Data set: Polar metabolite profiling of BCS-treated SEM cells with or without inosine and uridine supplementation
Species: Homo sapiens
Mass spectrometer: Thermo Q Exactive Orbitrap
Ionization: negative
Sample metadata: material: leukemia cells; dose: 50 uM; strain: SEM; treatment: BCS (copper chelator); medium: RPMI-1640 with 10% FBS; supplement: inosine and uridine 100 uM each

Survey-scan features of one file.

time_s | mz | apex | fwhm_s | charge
305 | 122.995 | 7.5e5 | 10 | -
306 | 214.996 | 9.8e5 | 18 | -
306 | 98.993 | 4.5e5 | 9 | -
307 | 257.955 | 1.3e6 | 15 | -
307 | 307.004 | 1.3e6 | 10 | -
307 | 428.933 | 1.1e6 | 24 | -
307 | 379.978 | 9.3e5 | 36 | -
307 | 372.958 | 5.3e5 | 8 | -
307 | 219.983 | 4.8e5 | 6 | -
308 | 176.985 | 6.0e5 | 18 | -
312 | 595.981 | 1.4e6 | 23 | -
312 | 106.997 | 1.4e6 | 27 | -
312 | 791.016 | 1.3e6 | 44 | -
312 | 395.022 | 1.3e6 | 10 | -
312 | 164.019 | 8.5e5 | 21 | -
312 | 153.990 | 8.4e5 | 22 | -
312 | 378.970 | 8.3e5 | 25 | -
313 | 277.990 | 1.1e6 | 9 | -
313 | 262.983 | 1.1e6 | 15 | -
313 | 228.951 | 5.2e5 | 15 | -
314 | 218.991 | 4.1e5 | 7 | -
315 | 258.027 | 6.2e5 | 13 | -
315 | 155.977 | 6.1e5 | 10 | -
315 | 261.989 | 6.0e5 | 5 | -
315 | 596.976 | 5.7e5 | 29 | -
315 | 243.990 | 5.2e5 | 6 | -
319 | 152.986 | 1.4e6 | 22 | -
319 | 593.982 | 1.2e6 | 31 | -
319 | 138.969 | 5.6e5 | 13 | -
320 | 245.971 | 1.2e6 | 14 | -
320 | 243.985 | 5.1e5 | 7 | -
321 | 707.143 | 8.2e5 | 24 | -
322 | 98.994 | 3.6e5 | 44 | -
323 | 159.031 | 7.5e5 | 27 | -
325 | 141.021 | 1.4e6 | 10 | -
326 | 258.090 | 1.2e6 | 14 | -
326 | 380.985 | 7.7e5 | 47 | -
326 | 310.977 | 2.8e5 | 14 | -
327 | 377.053 | 9.8e5 | 25 | -
327 | 197.481 | 6.1e5 | 9 | -
327 | 257.959 | 5.8e5 | 9 | -
328 | 339.200 | 7.1e5 | 23 | -
328 | 395.045 | 6.9e5 | 7 | -
330 | 283.264 | 6.7e5 | 28 | -
330 | 242.176 | 2.9e5 | 8 | -
331 | 88.107 | 7.3e5 | 16 | -
331 | 122.026 | 4.7e5 | 24 | -
333 | 395.037 | 4.3e5 | 7 | -
333 | 257.938 | 3.6e5 | 9 | -
334 | 154.964 | 1.5e6 | 23 | -
334 | 258.008 | 5.3e5 | 7 | -
335 | 277.990 | 8.0e5 | 12 | -
335 | 395.022 | 7.5e5 | 13 | -
335 | 263.041 | 5.2e5 | 20 | -
335 | 113.993 | 3.6e5 | 27 | -
336 | 307.000 | 5.9e5 | 10 | -
336 | 394.884 | 5.9e5 | 10 | -
336 | 822.913 | 4.6e5 | 14 | -
337 | 373.022 | 8.6e5 | 32 | -
337 | 395.989 | 8.0e5 | 30 | -
337 | 165.041 | 7.2e5 | 22 | -
337 | 378.969 | 4.5e5 | 24 | -
337 | 608.975 | 4.2e5 | 14 | -
337 | 292.964 | 3.5e5 | 27 | -
338 | 394.762 | 1.3e6 | 15 | -
338 | 394.915 | 1.1e6 | 36 | -
338 | 383.047 | 9.3e5 | 15 | -
338 | 234.034 | 8.6e5 | 28 | -
338 | 88.107 | 6.9e5 | 35 | -
338 | 364.052 | 5.3e5 | 19 | -
338 | 257.874 | 5.2e5 | 17 | -
338 | 191.040 | 4.0e5 | 25 | -
338 | 197.738 | 3.0e5 | 27 | -
340 | 87.009 | 8.7e5 | 21 | -
340 | 245.015 | 4.5e5 | 30 | -
341 | 83.014 | 1.4e6 | 28 | -
341 | 71.014 | 1.3e6 | 19 | -
341 | 394.749 | 9.3e5 | 12 | -
341 | 372.958 | 6.4e5 | 10 | -
341 | 288.041 | 5.0e5 | 27 | -
341 | 365.036 | 3.4e5 | 15 | -
341 | 605.003 | 3.1e5 | 7 | -
342 | 154.016 | 1.3e6 | 19 | -
342 | 596.976 | 4.4e5 | 15 | -
342 | 427.055 | 3.9e5 | 30 | -
343 | 130.024 | 1.4e6 | 25 | -
343 | 228.994 | 4.1e5 | 8 | -
343 | 198.986 | 2.6e5 | 10 | -
343 | 243.990 | 2.6e5 | 15 | -
344 | 140.983 | 1.3e6 | 22 | -
344 | 226.997 | 1.2e6 | 20 | -
344 | 174.014 | 9.4e5 | 27 | -
344 | 208.987 | 5.7e5 | 25 | -
344 | 395.045 | 4.4e5 | 10 | -
344 | 588.990 | 4.1e5 | 23 | -
345 | 178.993 | 4.2e5 | 20 | -
345 | 219.015 | 4.1e5 | 24 | -
345 | 641.944 | 3.6e5 | 23 | -
345 | 242.177 | 3.2e5 | 7 | -
345 | 212.076 | 2.4e5 | 7 | -
